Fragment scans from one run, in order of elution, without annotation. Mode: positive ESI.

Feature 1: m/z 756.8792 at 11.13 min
• 158.9650 24
• 216.9248 45
• 226.9555 100
• 265.9653 22
• 389.2593 30
• 409.2769 30
• 409.7676 32
• 438.2987 30
• 467.3142 49
• 496.3486 32
• 525.8633 23
• 583.3992 27
• 737.2466 55
• 737.5038 42
• 737.7503 25
• 738.5128 22
• 738.7651 24
• 739.2714 30
• 753.5236 31
• 754.8436 46
• 755.0097 35
• 755.1688 25

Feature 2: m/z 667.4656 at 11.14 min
• 158.9675 1
• 226.9562 3
• 309.2840 2
• 310.2875 1
• 311.3015 2
• 438.3017 1
• 447.3034 1
• 648.1164 16
• 648.4532 16
• 648.7874 10
• 649.1200 4
• 649.4496 1
• 664.4767 1
• 664.6363 1
• 665.5876 1
• 665.6462 1
• 667.4659 100

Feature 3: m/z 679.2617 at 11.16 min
• 158.9673 4
• 175.1375 2
• 216.9281 2
• 226.9553 8
• 243.0994 3
• 270.9805 3
• 337.1111 49
• 338.1148 14
• 339.1180 2
• 365.1417 100
• 366.1449 27
• 367.1468 4
• 389.2534 3
• 447.2983 3
• 563.3820 3
• 648.1120 2
• 648.4515 5
• 648.7862 4
• 657.4479 2
• 657.7907 4
• 658.1228 3

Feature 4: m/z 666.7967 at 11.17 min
• 158.9663 5
• 226.9545 12
• 309.2851 12
• 311.3012 13
• 312.3045 4
• 389.2585 4
• 409.2732 3
• 438.2935 5
• 447.2961 6
• 467.3193 4
• 505.3456 5
• 563.3850 4
• 648.1190 42
• 648.4530 34
• 648.7880 19
• 649.1207 6
• 662.8589 3
• 663.4720 10
• 663.7114 3
• 664.4812 4
• 664.6367 9
• 666.7939 100

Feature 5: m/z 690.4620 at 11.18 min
• 90.9769 2
• 158.9682 4
• 216.9260 6
• 226.9564 13
• 265.9651 2
• 648.1201 6
• 648.4559 8
• 666.7944 11
• 667.1320 11
• 667.4645 100
• 667.6772 3
• 667.8004 96
• 668.1344 64
• 668.4691 32
• 668.8024 13
• 669.1396 4
• 687.1405 2

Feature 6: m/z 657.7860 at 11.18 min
• 157.1103 5
• 158.9670 7
• 226.9563 12
• 339.1206 7
• 351.2280 7
• 379.2413 5
• 380.2518 11
• 389.2517 7
• 409.2734 20
• 409.7768 5
• 438.2932 8
• 438.7983 8
• 447.3001 12
• 467.3061 6
• 467.8189 5
• 496.3384 6
• 496.8313 6
• 505.3417 9
• 525.3575 7
• 563.3857 6
• 654.6570 13
• 657.7847 100

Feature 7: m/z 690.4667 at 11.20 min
• 158.9660 3
• 216.9272 5
• 226.9543 8
• 648.1193 2
• 648.4545 2
• 666.7951 7
• 667.1322 9
• 667.4656 93
• 667.8007 100
• 668.1357 62
• 668.4684 34
• 668.8030 12
• 669.1396 4

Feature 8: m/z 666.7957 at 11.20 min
• 158.9675 6
• 226.9568 17
• 265.9673 4
• 309.2855 14
• 311.3007 18
• 380.2544 8
• 389.2588 5
• 438.2941 7
• 447.2978 6
• 467.3100 5
• 496.3409 6
• 505.3390 7
• 563.3854 4
• 621.4348 5
• 648.1213 24
• 648.4553 25
• 648.7886 11
• 663.4721 15
• 663.6992 5
• 664.4805 11
• 664.6378 9
• 666.7933 100

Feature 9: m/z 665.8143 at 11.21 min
• 158.9679 37
• 226.9566 92
• 309.2852 61
• 311.2980 66
• 380.2518 26
• 389.2588 33
• 438.2939 19
• 447.3006 26
• 467.3174 31
• 496.8423 18
• 505.3422 25
• 621.4391 21
• 648.1224 40
• 648.4543 41
• 648.7853 24
• 663.4750 100
• 663.7034 18
• 663.9492 19

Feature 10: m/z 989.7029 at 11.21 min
• 90.9804 2
• 117.0929 2
• 129.9919 1
• 158.9676 1
• 216.9254 1
• 226.9556 9
• 243.9448 1
• 265.9617 1
• 337.1112 3
• 362.9304 3
• 379.9229 3
• 430.9200 4
• 447.9133 2
• 515.8895 1
• 737.5079 1
• 960.6713 2
• 961.1905 3
• 989.7031 100

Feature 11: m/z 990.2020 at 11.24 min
• 158.9663 2
• 226.9553 4
• 362.9315 2
• 430.9168 2
• 446.8978 1
• 515.9001 1
• 583.8832 1
• 961.6856 1
• 988.6930 4
• 990.2038 100

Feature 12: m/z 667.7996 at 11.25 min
• 226.9560 1
• 667.8000 100

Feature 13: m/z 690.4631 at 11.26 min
• 226.9559 4
• 666.7947 2
• 667.4657 94
• 667.8002 100
• 668.1350 61
• 668.4685 33
• 668.8013 11
• 669.1391 3

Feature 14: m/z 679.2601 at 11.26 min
• 117.0931 5
• 226.9532 6
• 337.1091 47
• 338.1138 8
• 365.1412 100
• 366.1444 23
• 371.2453 4
• 389.2566 7
• 409.2732 6
• 438.2983 6
• 447.2977 12
• 467.3176 3
• 496.3333 3
• 505.3442 9
• 525.3621 4
• 563.3847 8
• 583.3965 3
• 621.4270 8
• 622.4276 4
• 676.8005 4
• 677.1271 4
• 677.4553 5

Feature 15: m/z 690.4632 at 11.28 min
• 226.9559 3
• 667.4644 89
• 667.7993 100
• 668.1339 70
• 668.4679 34
• 668.8047 11
• 669.1339 4
• 687.1519 2

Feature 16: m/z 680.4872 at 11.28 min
• 117.0931 3
• 175.1367 3
• 226.9546 5
• 337.1107 42
• 338.1120 8
• 365.0890 4
• 365.1414 100
• 366.1443 19
• 380.2513 3
• 389.2566 7
• 390.2586 3
• 409.2762 4
• 438.2944 5
• 447.3000 9
• 467.8142 3
• 505.3438 9
• 506.3514 3
• 563.3827 5
• 621.4292 8
• 622.4299 3
• 677.4594 3
• 678.4543 3

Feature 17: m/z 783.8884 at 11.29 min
• 158.9671 3
• 226.9553 11
• 243.9442 2
• 265.9654 3
• 362.9328 2
• 667.4616 3
• 667.8026 2
• 668.1391 3
• 760.1900 2
• 760.5260 4
• 764.2033 37
• 764.5371 47
• 764.8706 23
• 765.2032 10
• 765.5450 6
• 780.2001 3
• 780.5251 4
• 780.7803 4
• 781.0276 4
• 781.2877 2
• 781.5152 2
• 783.8843 100

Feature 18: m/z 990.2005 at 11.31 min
• 117.0932 1
• 158.9666 1
• 226.9544 4
• 265.9624 1
• 337.1098 1
• 430.9175 1
• 447.9103 2
• 498.9082 1
• 679.4649 1
• 692.8201 1
• 737.4995 1
• 795.5480 1
• 988.6725 1
• 990.2023 100

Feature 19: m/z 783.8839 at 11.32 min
• 158.9680 2
• 226.9557 9
• 243.9464 1
• 265.9638 1
• 667.4670 2
• 667.7899 2
• 668.1295 2
• 760.5309 2
• 763.0178 2
• 764.2019 26
• 764.5371 38
• 764.8741 19
• 765.1284 2
• 765.2059 10
• 765.5400 3
• 779.8666 1
• 780.2064 5
• 780.5411 3
• 780.7784 2
• 781.0295 3
• 781.2738 2
• 783.8845 100

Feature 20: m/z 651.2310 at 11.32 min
• 158.9654 3
• 226.9550 7
• 337.1098 100
• 338.1137 26
• 339.1153 3
• 648.1155 13
• 648.4512 11
• 648.7858 6
• 649.1182 5
• 649.1978 2
• 649.4530 3

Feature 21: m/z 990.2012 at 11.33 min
• 158.9682 1
• 226.9554 3
• 233.1801 1
• 265.9715 1
• 337.1098 1
• 362.9318 1
• 379.9190 1
• 430.9159 1
• 447.9141 1
• 505.3451 1
• 621.4200 1
• 737.5170 1
• 795.5500 1
• 853.5965 1
• 988.6970 1
• 990.2028 100

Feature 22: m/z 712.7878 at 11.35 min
• 158.9665 5
• 226.9526 11
• 667.4643 100
• 667.7995 95
• 668.0739 5
• 668.1341 61
• 668.4666 39
• 668.7979 10
• 686.4747 9
• 686.8042 15
• 687.1484 16
• 687.4846 14
• 693.2191 8
• 693.4686 6
• 709.4972 16
• 709.7455 25
• 710.0014 24
• 710.2468 17
• 710.5010 10
• 710.8197 50
• 711.1547 49
• 711.2317 5

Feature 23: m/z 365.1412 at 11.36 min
• 90.9778 100
• 158.9671 48
• 226.9540 15
• 365.1414 85

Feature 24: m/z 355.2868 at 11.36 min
• 90.9776 10
• 158.9664 6
• 355.2875 100

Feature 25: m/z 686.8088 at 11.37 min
• 667.4650 99
• 667.7995 100
• 668.1324 54
• 668.4672 27
• 668.8004 8
• 671.2033 2
• 686.8119 29

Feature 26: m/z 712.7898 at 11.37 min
• 226.9566 7
• 667.4636 78
• 667.8012 100
• 668.1347 64
• 668.4649 36
• 668.8033 10
• 686.4755 10
• 686.8098 31
• 687.1443 29
• 687.4804 24
• 687.8193 10
• 693.7233 7
• 709.5013 14
• 709.7455 29
• 709.9993 20
• 710.2491 21
• 710.4988 12
• 710.7408 6
• 710.8191 54
• 710.9810 14
• 711.1522 59
• 711.2324 12

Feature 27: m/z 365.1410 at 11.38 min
• 90.9779 92
• 158.9665 58
• 226.9536 24
• 243.1030 8
• 365.1413 100

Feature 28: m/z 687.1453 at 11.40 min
• 226.9544 2
• 667.4643 100
• 667.7991 95
• 668.1326 57
• 668.4675 23
• 668.8024 6
• 685.4441 20
• 687.1458 57

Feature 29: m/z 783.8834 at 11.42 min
• 158.9680 1
• 226.9538 4
• 265.9689 1
• 467.3143 1
• 525.3561 1
• 667.8015 1
• 751.7580 1
• 764.2045 9
• 764.5355 7
• 764.8684 5
• 765.2007 2
• 765.5322 1
• 779.8710 2
• 780.2075 6
• 780.5386 5
• 780.8757 2
• 781.2185 1
• 781.2654 1
• 781.5242 1
• 782.0270 1
• 782.2122 1
• 783.8834 100

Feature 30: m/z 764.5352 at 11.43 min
• 158.9690 3
• 216.9240 2
• 226.9545 13
• 354.8995 2
• 362.9289 2
• 409.7717 1
• 430.9175 1
• 438.2902 1
• 716.4940 1
• 729.7414 2
• 729.9951 2
• 730.4960 1
• 747.7457 1
• 751.7635 3
• 752.0002 1
• 756.3082 1
• 761.5325 1
• 761.8466 1
• 762.5073 3
• 762.7603 10
• 763.0108 6
• 764.5352 100

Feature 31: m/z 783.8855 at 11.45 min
• 158.9669 1
• 226.9538 3
• 243.9451 1
• 265.9674 1
• 438.2942 1
• 496.3330 1
• 737.5082 1
• 763.2731 1
• 764.2059 4
• 764.5365 5
• 764.8691 3
• 765.1967 3
• 765.5300 1
• 779.8735 2
• 780.2075 5
• 780.5439 4
• 780.7713 1
• 780.8737 2
• 781.2232 1
• 781.5197 1
• 781.8561 1
• 783.8837 100

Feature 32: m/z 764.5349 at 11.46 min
• 90.9767 1
• 158.9664 6
• 216.9262 4
• 218.9204 2
• 226.9541 17
• 352.8999 1
• 362.9319 2
• 430.9200 2
• 559.5219 1
• 729.4938 2
• 729.7430 3
• 730.2464 2
• 744.5054 1
• 747.9198 1
• 751.5027 3
• 751.7474 2
• 752.0001 2
• 762.4969 3
• 762.6865 1
• 762.7640 6
• 763.0236 4
• 764.5372 100

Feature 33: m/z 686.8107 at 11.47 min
• 158.9674 1
• 226.9568 1
• 667.4641 13
• 667.7986 13
• 668.1333 8
• 668.4651 4
• 668.8041 1
• 686.8112 100

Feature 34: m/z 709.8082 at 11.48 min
• 158.9682 2
• 226.9557 6
• 265.9663 3
• 365.1418 26
• 366.1442 6
• 667.4621 12
• 667.8002 11
• 668.1376 7
• 686.1370 10
• 686.4753 14
• 686.8117 92
• 687.1465 100
• 687.3719 3
• 687.4807 77
• 687.8138 32
• 688.1514 9
• 688.4780 6
• 693.2136 4
• 707.4841 14
• 707.7276 9
• 707.9833 11
• 708.2264 7

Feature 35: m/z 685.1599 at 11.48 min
• 216.9296 10
• 226.9526 11
• 389.2519 8
• 409.2688 9
• 438.2989 8
• 447.2977 10
• 467.3160 11
• 496.3389 7
• 667.4627 100
• 667.8017 96
• 668.1338 23
• 671.2003 7
• 671.4502 7
• 671.7070 8
• 679.4666 7
• 681.9558 24
• 682.2062 41
• 682.4635 30
• 682.7146 15
• 682.9537 9
• 683.2126 7
• 683.4279 11

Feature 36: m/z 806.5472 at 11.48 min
• 158.9668 9
• 226.9542 30
• 265.9664 14
• 362.9330 6
• 430.9276 4
• 764.5372 4
• 764.8710 9
• 779.8880 4
• 780.2181 4
• 780.5377 5
• 783.5494 97
• 783.8849 100
• 784.2201 73
• 784.5514 44
• 784.8822 22
• 785.2200 10
• 785.5523 3
• 803.2230 4
• 803.5511 4
• 803.8828 4
• 804.2054 3
• 804.5547 4

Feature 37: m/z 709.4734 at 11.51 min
• 226.9551 4
• 265.9666 2
• 365.1399 23
• 366.1435 5
• 667.4608 2
• 667.7972 5
• 686.1417 5
• 686.4727 4
• 686.8116 92
• 687.1457 100
• 687.3768 2
• 687.4805 85
• 687.8138 36
• 688.1521 12
• 688.4785 4
• 707.4876 9
• 707.7256 10

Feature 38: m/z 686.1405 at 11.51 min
• 158.9668 8
• 226.9553 7
• 380.2520 7
• 389.2573 6
• 409.2775 6
• 447.2963 10
• 467.3118 8
• 505.3418 7
• 525.3560 7
• 563.3812 7
• 621.4307 7
• 667.4628 48
• 667.7958 58
• 668.1295 26
• 668.4628 14
• 671.4575 6
• 679.4683 9
• 682.7112 11
• 686.1382 100

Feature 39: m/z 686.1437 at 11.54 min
• 389.2523 9
• 409.2690 9
• 438.2928 18
• 438.7957 8
• 447.2967 10
• 467.3146 10
• 467.8166 9
• 496.3369 14
• 505.3415 12
• 621.4260 11
• 667.4610 32
• 667.7962 49
• 668.1370 13
• 679.4668 14
• 682.4575 9
• 682.7169 9
• 683.4203 10
• 686.1359 100

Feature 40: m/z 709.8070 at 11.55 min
• 365.1397 11
• 366.1446 2
• 686.1426 3
• 686.4669 3
• 686.8106 91
• 687.1447 100
• 687.4792 65
• 687.8135 31
• 688.1477 15
• 688.4854 4
• 707.4847 7
• 707.7253 7
• 707.9758 6
• 708.2275 4

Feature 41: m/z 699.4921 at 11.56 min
• 90.9766 6
• 158.9657 26
• 226.9546 100
• 362.9294 17
• 380.2513 6
• 389.2534 8
• 409.2718 6
• 438.2909 9
• 447.2993 11
• 467.3107 7
• 505.3355 9
• 563.3812 7
• 621.4222 9
• 679.4711 13
• 680.4728 6
• 696.1401 9
• 696.4736 22
• 696.7160 20
• 696.8083 6
• 696.9723 22
• 697.2197 18
• 697.4722 5

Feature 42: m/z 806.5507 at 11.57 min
• 158.9656 4
• 226.9534 17
• 265.9665 12
• 401.9480 3
• 430.9187 4
• 780.2064 4
• 783.5482 77
• 783.8828 100
• 784.0637 3
• 784.2168 65
• 784.5508 41
• 784.8830 18
• 785.2235 5
• 785.5526 2
• 788.0247 3
• 788.2741 3
• 788.5417 5
• 803.2283 5
• 803.3458 3
• 803.5533 4
• 803.8931 4
• 806.5468 3

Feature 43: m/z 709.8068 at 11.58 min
• 365.1391 9
• 366.1442 3
• 686.4697 2
• 686.8102 95
• 687.1452 100
• 687.4800 64
• 687.8143 35
• 688.1495 12
• 688.4817 5
• 707.4832 5
• 707.7266 5
• 707.9766 4
• 708.2285 3

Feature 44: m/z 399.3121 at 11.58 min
• 85.9998 2
• 129.9893 13
• 226.9563 3
• 265.9659 3
• 379.3174 2
• 399.3112 100

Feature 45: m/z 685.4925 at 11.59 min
• 226.9541 70
• 380.2558 57
• 389.2568 60
• 409.2731 88
• 438.2935 72
• 447.3003 88
• 467.3102 87
• 505.3403 65
• 563.3827 52
• 621.4320 60
• 667.4679 79
• 667.8000 54
• 679.4673 93
• 681.9617 72
• 682.2073 100
• 682.4605 68
• 683.4271 69

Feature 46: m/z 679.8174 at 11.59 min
• 157.1043 3
• 158.9641 4
• 226.9540 7
• 337.1086 42
• 338.1129 9
• 351.2335 5
• 365.1405 100
• 366.1440 24
• 380.2508 6
• 389.2574 6
• 409.2730 11
• 438.2957 14
• 438.7997 5
• 447.3026 5
• 467.3107 8
• 467.8161 6
• 496.3341 9
• 505.3397 4
• 525.3555 5
• 676.7922 5
• 677.1273 4
• 677.4596 4

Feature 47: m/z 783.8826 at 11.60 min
• 226.9539 2
• 265.9669 1
• 380.2462 1
• 409.2692 1
• 438.7930 1
• 467.3133 1
• 525.3597 1
• 687.4777 1
• 764.5360 1
• 764.8627 1
• 765.1922 1
• 765.5360 1
• 766.2646 1
• 779.8695 1
• 780.2054 1
• 780.5364 1
• 780.8716 1
• 783.8828 100

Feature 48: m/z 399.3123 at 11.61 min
• 129.9891 18
• 265.9652 3
• 397.3022 2
• 399.3141 100

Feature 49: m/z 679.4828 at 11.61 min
• 158.9649 5
• 175.1357 3
• 226.9555 7
• 313.2047 4
• 337.1094 47
• 338.1110 8
• 351.2306 6
• 365.1412 100
• 366.1437 24
• 371.2493 4
• 380.2488 7
• 380.7535 4
• 389.2600 6
• 409.2722 9
• 409.7678 6
• 438.2949 11
• 438.7950 6
• 447.2958 6
• 467.3194 6
• 496.3340 10
• 496.8361 4
• 677.4730 4

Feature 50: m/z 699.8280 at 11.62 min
• 90.9789 11
• 158.9667 23
• 226.9542 100
• 294.9432 6
• 362.9319 12
• 389.2540 6
• 430.9222 6
• 438.2953 7
• 447.2980 9
• 467.3138 7
• 505.3406 11
• 563.3818 7
• 621.4258 9
• 679.4666 13
• 685.7176 6
• 696.1445 6
• 696.4729 24
• 696.7183 22
• 696.8098 12
• 696.9743 17
• 697.2222 11
• 697.4746 6

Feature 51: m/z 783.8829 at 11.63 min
• 226.9560 1
• 243.9425 1
• 265.9656 1
• 409.2713 1
• 438.3019 1
• 467.3130 1
• 525.3525 1
• 687.4813 1
• 764.8585 1
• 765.1927 1
• 766.2601 1
• 780.2042 1
• 780.5339 1
• 783.8831 100

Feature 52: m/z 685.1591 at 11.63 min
• 331.2130 51
• 389.2583 69
• 409.2708 72
• 438.2916 82
• 438.7935 48
• 447.2960 64
• 467.3173 92
• 467.8139 58
• 496.3320 73
• 505.3380 63
• 525.3580 64
• 563.3821 67
• 621.4296 73
• 679.4676 100
• 681.8132 72
• 681.8557 55
• 681.9408 49
• 682.1401 57
• 682.2089 52
• 683.4272 51

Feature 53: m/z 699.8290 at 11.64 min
• 158.9658 17
• 226.9541 100
• 362.9301 15
• 389.2578 9
• 409.2727 8
• 438.2944 11
• 438.7951 7
• 447.2953 12
• 467.3127 7
• 505.3403 12
• 525.3589 5
• 563.3799 10
• 621.4221 11
• 679.4643 10
• 685.7063 8
• 696.1390 9
• 696.4722 23
• 696.7225 23
• 696.8098 16
• 696.9712 17
• 697.2219 8
• 697.4800 7

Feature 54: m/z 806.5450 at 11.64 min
• 158.9649 5
• 226.9537 18
• 265.9651 10
• 362.9286 5
• 430.9170 2
• 783.5480 83
• 783.7770 2
• 783.8828 100
• 784.2177 78
• 784.5544 40
• 784.8836 16
• 785.2225 9
• 788.2756 4
• 788.5258 3
• 788.7804 3
• 789.0336 2
• 802.8970 3
• 803.2244 5
• 803.5572 6
• 803.8957 4
• 804.2216 4
• 806.5542 3

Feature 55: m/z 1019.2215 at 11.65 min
• 158.9664 2
• 226.9553 5
• 265.9604 2
• 337.1130 2
• 362.9314 2
• 430.9217 2
• 447.9134 1
• 1019.2207 100

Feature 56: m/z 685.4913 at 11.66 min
• 389.2553 100
• 409.2655 83
• 438.2937 64
• 447.2949 61
• 467.3108 88
• 496.3417 55
• 505.3431 79
• 554.3793 61
• 563.3790 69
• 621.4272 65
• 679.4659 72
• 681.6089 59
• 681.7981 55
• 681.9225 64
• 682.1381 75
• 682.2069 65
• 682.4647 92

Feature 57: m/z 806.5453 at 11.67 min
• 158.9669 3
• 226.9548 18
• 265.9671 8
• 294.9431 3
• 362.9292 4
• 783.5483 82
• 783.8835 100
• 784.1368 4
• 784.2187 76
• 784.5526 42
• 784.8881 18
• 785.2194 8
• 788.0253 3
• 788.2781 3
• 788.5283 3
• 788.7784 4
• 802.8946 6
• 803.2292 8
• 803.5609 9
• 803.8893 7
• 804.2194 4
• 806.5480 3

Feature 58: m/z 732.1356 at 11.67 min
• 158.9666 8
• 216.9232 4
• 226.9531 26
• 256.9637 4
• 265.9674 4
• 686.8127 77
• 687.1442 100
• 687.4802 78
• 687.8110 41
• 688.1469 13
• 696.7192 3
• 705.8135 8
• 706.1551 19
• 706.4864 13
• 706.8281 10
• 707.1621 6
• 729.4874 9
• 729.7348 12
• 729.9898 13
• 730.1669 45
• 730.2373 7
• 730.4995 54

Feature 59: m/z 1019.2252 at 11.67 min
• 129.9887 1
• 158.9647 1
• 226.9534 6
• 265.9643 1
• 337.1087 2
• 362.9330 3
• 365.1392 2
• 430.9166 3
• 1019.2205 100

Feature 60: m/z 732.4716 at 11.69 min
• 158.9658 6
• 226.9531 22
• 256.9648 5
• 686.8124 89
• 687.1451 100
• 687.4783 54
• 687.8148 23
• 688.1475 14
• 705.8250 4
• 706.1559 15
• 706.4916 19
• 706.8265 12
• 707.1666 11
• 718.7277 4
• 718.9767 4
• 729.4832 7
• 729.7386 12
• 729.9903 12
• 730.1665 37
• 730.2480 7
• 730.5015 41
• 730.8389 37

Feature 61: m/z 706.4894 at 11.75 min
• 158.9648 8
• 226.9535 23
• 362.9293 2
• 365.1393 10
• 366.1419 2
• 686.8085 100
• 687.1415 96
• 687.4766 54
• 687.8109 20
• 688.1454 9
• 688.4724 3
• 706.4893 94

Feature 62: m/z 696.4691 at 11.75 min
• 158.9657 22
• 216.9268 13
• 218.9207 19
• 226.9535 42
• 313.2003 12
• 351.2275 11
• 380.2500 11
• 389.2542 17
• 409.2680 9
• 409.7766 8
• 429.2918 8
• 438.2971 15
• 447.2963 19
• 467.3072 9
• 496.3378 15
• 505.3340 15
• 525.3555 8
• 525.8498 11
• 563.3842 12
• 621.4284 14
• 679.4578 14
• 696.4720 100

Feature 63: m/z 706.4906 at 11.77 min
• 90.9776 3
• 158.9660 6
• 226.9534 21
• 362.9311 3
• 365.1401 11
• 366.1430 2
• 686.8094 62
• 687.1429 67
• 687.4789 37
• 687.8119 14
• 688.1475 5
• 703.4763 1
• 703.7285 1
• 706.4913 100

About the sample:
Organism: Homo sapiens
MS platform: impact
Material: Urine
Method: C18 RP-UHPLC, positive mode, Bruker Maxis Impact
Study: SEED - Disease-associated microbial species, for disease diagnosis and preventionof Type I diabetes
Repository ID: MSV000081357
